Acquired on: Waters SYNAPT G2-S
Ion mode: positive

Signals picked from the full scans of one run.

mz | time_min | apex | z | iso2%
425.318 | 12.19 | 3.7e2 | - | -
386.300 | 12.19 | 3.2e2 | - | -
408.342 | 12.19 | 3.0e2 | - | -
321.240 | 12.19 | 2.8e2 | - | -
369.240 | 12.19 | 2.7e2 | - | -
623.340 | 12.19 | 2.3e2 | - | -
688.517 | 12.19 | 2.2e2 | - | -
1058.325 | 12.19 | 4.9e2 | - | -
410.027 | 12.19 | 4.0e2 | - | -
927.710 | 12.19 | 3.7e2 | - | -
788.542 | 12.19 | 3.5e2 | - | -
909.713 | 12.19 | 3.0e2 | - | -
365.108 | 12.19 | 2.6e2 | - | -
341.267 | 12.19 | 2.4e2 | - | -
725.514 | 12.19 | 2.4e2 | - | -
551.284 | 12.19 | 2.2e2 | - | -
282.277 | 12.19 | 2.2e2 | - | -
643.310 | 12.19 | 3.6e2 | - | -
513.421 | 12.19 | 3.3e2 | - | -
383.185 | 12.19 | 2.9e2 | - | -
628.378 | 12.19 | 2.6e2 | - | -
375.557 | 12.19 | 2.4e2 | - | -
461.324 | 12.19 | 2.3e2 | - | -
473.341 | 12.20 | 5.2e2 | - | -
1056.361 | 12.20 | 4.1e2 | - | -
515.676 | 12.20 | 3.7e2 | - | -
929.737 | 12.20 | 3.5e2 | - | -
452.389 | 12.20 | 3.1e2 | - | -
322.309 | 12.20 | 3.0e2 | - | -
205.087 | 12.20 | 3.0e2 | - | -
475.300 | 12.20 | 2.8e2 | - | -
527.389 | 12.20 | 2.5e2 | - | -
335.281 | 12.20 | 2.3e2 | - | -
261.125 | 12.20 | 5.5e2 | - | -
1030.352 | 12.20 | 4.2e2 | - | -
133.065 | 12.20 | 3.9e2 | - | -
519.199 | 12.20 | 3.2e2 | - | -
612.355 | 12.20 | 3.1e2 | - | -
422.339 | 12.20 | 2.8e2 | - | -
591.495 | 12.20 | 2.2e2 | - | -
